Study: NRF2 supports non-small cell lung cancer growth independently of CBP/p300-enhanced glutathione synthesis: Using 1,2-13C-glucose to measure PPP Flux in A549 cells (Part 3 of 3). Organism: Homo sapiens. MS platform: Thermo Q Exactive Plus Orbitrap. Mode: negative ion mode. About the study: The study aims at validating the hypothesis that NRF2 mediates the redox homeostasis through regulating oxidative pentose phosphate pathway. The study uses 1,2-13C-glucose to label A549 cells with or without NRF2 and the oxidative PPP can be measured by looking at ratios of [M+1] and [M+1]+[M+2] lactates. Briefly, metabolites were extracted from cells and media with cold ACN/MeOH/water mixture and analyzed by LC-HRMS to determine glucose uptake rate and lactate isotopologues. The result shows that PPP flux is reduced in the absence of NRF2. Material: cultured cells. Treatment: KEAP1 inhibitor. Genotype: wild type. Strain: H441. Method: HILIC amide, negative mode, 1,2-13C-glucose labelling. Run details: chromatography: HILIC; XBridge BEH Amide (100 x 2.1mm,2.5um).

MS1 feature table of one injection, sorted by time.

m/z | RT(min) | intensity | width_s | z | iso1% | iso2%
89.023 | 7.27 | 2.6e6 | 4 | - | - | -
130.086 | 7.27 | 7.7e5 | 9 | - | - | -
119.034 | 7.27 | 5.1e5 | 4 | - | - | -
115.003 | 7.30 | 4.6e5 | 14 | - | - | -
88.039 | 7.31 | 1.5e6 | 166 | - | - | -
142.019 | 7.32 | 7.8e5 | 26 | - | - | -
119.034 | 7.32 | 4.6e5 | 2 | - | - | -
117.927 | 7.32 | 8.0e5 | 5 | - | - | -
115.003 | 7.36 | 5.6e5 | 6 | - | - | -
272.883 | 7.36 | 3.7e5 | 51 | - | - | -
82.953 | 7.37 | 4.3e6 | 7 | - | - | -
96.968 | 7.37 | 1.7e6 | 217 | - | - | -
119.016 | 7.37 | 1.1e6 | 20 | - | - | -
91.030 | 7.37 | 1.1e6 | 5 | - | - | -
119.034 | 7.37 | 4.7e5 | 2 | - | - | -
114.055 | 7.39 | 1.3e6 | 10 | - | - | -
61.017 | 7.40 | 4.9e6 | 2 | - | - | -
91.030 | 7.41 | 1.1e6 | 51 | - | - | -
117.928 | 7.41 | 7.3e5 | 62 | - | - | -
119.034 | 7.41 | 5.1e5 | 2 | - | - | -
61.987 | 7.42 | 5.0e6 | 2 | - | - | -
82.953 | 7.44 | 4.2e6 | 6 | - | - | -
119.034 | 7.44 | 4.4e5 | 2 | - | - | -
119.016 | 7.46 | 1.0e6 | 1 | 1 | 8 | -
115.039 | 7.46 | 6.9e5 | 18 | - | - | -
112.984 | 7.47 | 4.9e5 | 104 | - | - | -
220.971 | 7.47 | 3.1e5 | 76 | - | - | -
121.028 | 7.47 | 6.1e5 | 128 | - | - | -
119.016 | 7.49 | 1.0e6 | 1 | - | - | -
119.034 | 7.49 | 5.3e5 | 7 | - | - | -
82.953 | 7.52 | 4.0e6 | 2 | - | - | -
84.950 | 7.52 | 1.6e6 | 100 | - | - | -
114.055 | 7.55 | 1.3e6 | 5 | - | - | -
82.953 | 7.59 | 4.2e6 | 6 | - | - | -
119.016 | 7.59 | 1.1e6 | 20 | - | - | -
61.987 | 7.59 | 5.0e6 | 3 | - | - | -
89.023 | 7.59 | 2.4e6 | 3 | - | - | -
119.034 | 7.59 | 4.9e5 | 4 | - | - | -
60.017 | 7.60 | 3.1e5 | 1 | - | - | -
141.020 | 7.60 | 3.0e5 | 2 | - | - | -
119.034 | 7.65 | 5.0e5 | 3 | - | - | -
135.020 | 7.67 | 8.0e5 | 42 | 1 | 16 | -
197.057 | 7.67 | 5.1e5 | 114 | - | - | -
89.023 | 7.68 | 2.5e6 | 96 | - | - | -
142.019 | 7.70 | 7.8e5 | 62 | - | - | -
115.003 | 7.70 | 6.6e5 | 36 | - | - | -
114.055 | 7.72 | 1.3e6 | 34 | - | - | -
119.034 | 7.72 | 5.4e5 | 5 | - | - | -
61.017 | 7.76 | 5.1e6 | 1 | - | - | -
82.953 | 7.77 | 4.2e6 | 10 | - | - | -
195.050 | 7.78 | 2.7e5 | 72 | - | - | -
61.017 | 7.79 | 4.8e6 | 1 | - | - | -
61.017 | 7.82 | 5.1e6 | 2 | - | - | -
135.029 | 7.83 | 5.3e5 | 161 | - | - | -
119.034 | 7.86 | 5.8e5 | 6 | - | - | -
116.927 | 7.87 | 4.7e6 | 2 | - | - | -
134.046 | 7.88 | 1.3e6 | 41 | - | - | -
129.055 | 7.89 | 6.1e5 | 96 | - | - | -
119.034 | 7.89 | 5.5e5 | 2 | - | - | -
61.987 | 7.89 | 4.8e6 | 11 | - | - | -
61.017 | 7.92 | 5.1e6 | 2 | - | - | -
116.927 | 7.92 | 4.3e6 | 3 | - | - | -
116.927 | 7.95 | 4.3e6 | 2 | - | - | -
119.034 | 7.96 | 5.4e5 | 10 | - | - | -
82.953 | 7.96 | 4.1e6 | 3 | - | - | -
61.987 | 7.99 | 4.5e6 | 2 | - | - | -
82.953 | 8.01 | 4.1e6 | 3 | - | - | -
61.987 | 8.02 | 4.6e6 | 2 | - | - | -
202.987 | 8.04 | 5.1e5 | 93 | - | - | -
116.927 | 8.05 | 4.0e6 | 5 | - | - | -
119.016 | 8.08 | 1.1e6 | 11 | - | - | -
82.953 | 8.09 | 4.2e6 | 3 | - | - | -
116.927 | 8.09 | 4.0e6 | 5 | - | - | -
134.046 | 8.12 | 1.2e6 | 73 | - | - | -
61.987 | 8.16 | 4.4e6 | 4 | - | - | -
61.017 | 8.18 | 5.0e6 | 1 | - | - | -
116.927 | 8.19 | 3.8e6 | 7 | - | - | -
114.055 | 8.19 | 1.1e6 | 6 | - | - | -
82.953 | 8.19 | 4.2e6 | 8 | - | - | -
119.034 | 8.23 | 6.0e5 | 15 | - | - | -
218.006 | 8.25 | 3.8e5 | 301 | - | - | -
130.086 | 8.27 | 5.8e5 | 80 | - | - | -
115.003 | 8.27 | 6.3e5 | 23 | - | - | -
114.055 | 8.28 | 1.1e6 | 3 | - | - | -
116.927 | 8.28 | 3.6e6 | 1 | - | - | -
61.987 | 8.30 | 4.6e6 | 7 | - | - | -
119.016 | 8.34 | 1.0e6 | 22 | - | - | -
82.953 | 8.35 | 4.3e6 | 4 | - | - | -
61.987 | 8.35 | 4.2e6 | 2 | - | - | -
116.927 | 8.35 | 3.7e6 | 2 | - | - | -
114.055 | 8.35 | 1.2e6 | 61 | - | - | -
61.987 | 8.38 | 4.5e6 | 3 | - | - | -
116.927 | 8.39 | 3.6e6 | 7 | - | - | -
115.003 | 8.40 | 6.1e5 | 3 | - | - | -
119.034 | 8.41 | 5.5e5 | 7 | - | - | -
116.971 | 8.42 | 2.7e5 | 13 | - | - | -
61.017 | 8.46 | 5.0e6 | 1 | - | - | -
61.017 | 8.48 | 5.1e6 | 1 | - | - | -
82.953 | 8.50 | 4.3e6 | 7 | - | - | -
116.927 | 8.50 | 3.7e6 | 13 | - | - | -
61.987 | 8.50 | 4.2e6 | 4 | - | - | -
61.987 | 8.53 | 4.1e6 | 2 | - | - | -
91.030 | 8.53 | 9.8e5 | 23 | - | - | -
61.987 | 8.56 | 4.2e6 | 3 | - | - | -
61.017 | 8.57 | 5.2e6 | 3 | - | - | -
119.034 | 8.58 | 5.2e5 | 12 | - | - | -
61.987 | 8.60 | 4.2e6 | 5 | - | - | -
129.055 | 8.61 | 5.9e5 | 22 | 1 | 10 | -
115.003 | 8.61 | 6.2e5 | 59 | - | - | -
91.030 | 8.63 | 1.0e6 | 6 | - | - | -
82.953 | 8.64 | 4.3e6 | 1 | - | - | -
119.016 | 8.64 | 1.0e6 | 2 | 1 | 10 | -
112.984 | 8.65 | 4.7e5 | 56 | - | - | -
82.953 | 8.66 | 4.2e6 | 4 | - | - | -
116.927 | 8.70 | 3.3e6 | 3 | - | - | -
168.989 | 8.70 | 2.3e6 | 2 | - | - | -
119.034 | 8.70 | 5.7e5 | 7 | - | - | -
82.953 | 8.73 | 4.2e6 | 2 | - | - | -
142.019 | 8.73 | 7.2e5 | 42 | - | - | -
116.927 | 8.74 | 3.4e6 | 2 | - | - | -
115.039 | 8.74 | 6.9e5 | 84 | - | - | -
61.987 | 8.75 | 4.2e6 | 8 | - | - | -
119.016 | 8.75 | 9.9e5 | 7 | - | - | -
119.016 | 8.78 | 1.0e6 | 1 | - | - | -
82.953 | 8.79 | 4.2e6 | 1 | - | - | -
119.034 | 8.81 | 5.1e5 | 4 | - | - | -
82.953 | 8.81 | 4.0e6 | 1 | - | - | -
61.987 | 8.83 | 4.0e6 | 1 | - | - | -
82.953 | 8.84 | 4.3e6 | 2 | - | - | -
123.901 | 8.85 | 5.5e5 | 254 | - | - | -
119.034 | 8.85 | 5.4e5 | 2 | - | - | -
111.019 | 8.85 | 4.5e5 | 182 | - | - | -
129.055 | 8.85 | 6.3e5 | 19 | - | - | -
91.030 | 8.86 | 1.1e6 | 11 | - | - | -
119.016 | 8.86 | 1.0e6 | 6 | - | - | -
135.020 | 8.86 | 7.3e5 | 112 | - | - | -
119.034 | 8.87 | 4.8e5 | 5 | - | - | -
82.953 | 8.88 | 4.2e6 | 2 | - | - | -
61.987 | 8.92 | 4.0e6 | 4 | - | - | -
119.016 | 8.93 | 1.1e6 | 2 | - | - | -
61.017 | 8.95 | 5.0e6 | 1 | - | - | -
119.034 | 8.96 | 5.2e5 | 6 | - | - | -
82.953 | 8.96 | 4.2e6 | 2 | - | - | -
61.987 | 8.96 | 3.8e6 | 3 | - | - | -
82.953 | 8.99 | 4.4e6 | 2 | - | - | -
119.016 | 9.00 | 1.0e6 | 5 | - | - | -
61.017 | 9.01 | 5.1e6 | 1 | - | - | -
61.987 | 9.01 | 3.9e6 | 3 | - | - | -
116.927 | 9.01 | 3.3e6 | 4 | - | - | -
84.950 | 9.03 | 1.6e6 | 27 | - | - | -
115.039 | 9.07 | 6.6e5 | 8 | - | - | -
82.953 | 9.09 | 4.4e6 | 2 | - | - | -
61.987 | 9.09 | 3.9e6 | 4 | - | - | -
91.030 | 9.11 | 1.0e6 | 48 | - | - | -
61.987 | 9.11 | 3.8e6 | 2 | - | - | -
116.927 | 9.13 | 3.2e6 | 7 | - | - | -
82.953 | 9.13 | 4.2e6 | 2 | - | - | -
119.016 | 9.13 | 1.0e6 | 7 | - | - | -
119.034 | 9.17 | 5.9e5 | 11 | - | - | -
82.953 | 9.17 | 4.4e6 | 3 | - | - | -
116.927 | 9.25 | 3.1e6 | 4 | - | - | -
61.987 | 9.25 | 3.8e6 | 7 | - | - | -
82.953 | 9.25 | 4.4e6 | 2 | - | - | -
119.016 | 9.27 | 1.1e6 | 12 | - | - | -
82.953 | 9.28 | 4.4e6 | 2 | - | - | -
116.927 | 9.29 | 2.9e6 | 10 | - | - | -
115.039 | 9.29 | 6.6e5 | 16 | 1 | 7 | -
121.028 | 9.29 | 5.9e5 | 143 | - | - | -
61.987 | 9.31 | 3.8e6 | 4 | - | - | -
82.953 | 9.32 | 4.4e6 | 4 | - | - | -
179.037 | 9.35 | 5.2e5 | 70 | - | - | -
82.953 | 9.37 | 4.3e6 | 1 | - | - | -
61.987 | 9.38 | 3.8e6 | 2 | - | - | -
82.953 | 9.40 | 4.5e6 | 2 | - | - | -
61.987 | 9.42 | 3.7e6 | 2 | - | - | -
119.016 | 9.44 | 9.8e5 | 8 | - | - | -
168.989 | 9.45 | 2.4e6 | 116 | - | - | -
61.987 | 9.45 | 3.8e6 | 4 | - | - | -
119.034 | 9.47 | 5.9e5 | 20 | - | - | -
112.984 | 9.48 | 4.0e5 | 34 | - | - | -
114.055 | 9.49 | 8.6e5 | 74 | - | - | -
82.953 | 9.49 | 4.5e6 | 3 | - | - | -
116.927 | 9.50 | 2.7e6 | 6 | - | - | -
119.016 | 9.50 | 1.1e6 | 24 | - | - | -
61.987 | 9.51 | 3.7e6 | 1 | - | - | -
82.953 | 9.53 | 4.3e6 | 1 | - | - | -
61.987 | 9.53 | 3.8e6 | 2 | - | - | -
115.003 | 9.54 | 5.7e5 | 10 | - | - | -
89.023 | 9.54 | 2.4e6 | 24 | - | - | -
116.927 | 9.55 | 2.6e6 | 7 | - | - | -
82.953 | 9.55 | 4.3e6 | 1 | - | - | -
61.017 | 9.61 | 5.1e6 | 1 | - | - | -
61.017 | 9.62 | 5.1e6 | 2 | - | - | -
61.987 | 9.63 | 3.7e6 | 5 | - | - | -
82.953 | 9.66 | 4.4e6 | 2 | - | - | -
61.987 | 9.66 | 3.8e6 | 7 | - | - | -
82.953 | 9.67 | 3.7e6 | 2 | - | - | -
115.039 | 9.67 | 6.7e5 | 13 | - | - | -
115.002 | 9.69 | 5.0e5 | 1 | - | - | -
191.019 | 9.71 | 6.1e5 | 277 | - | - | -
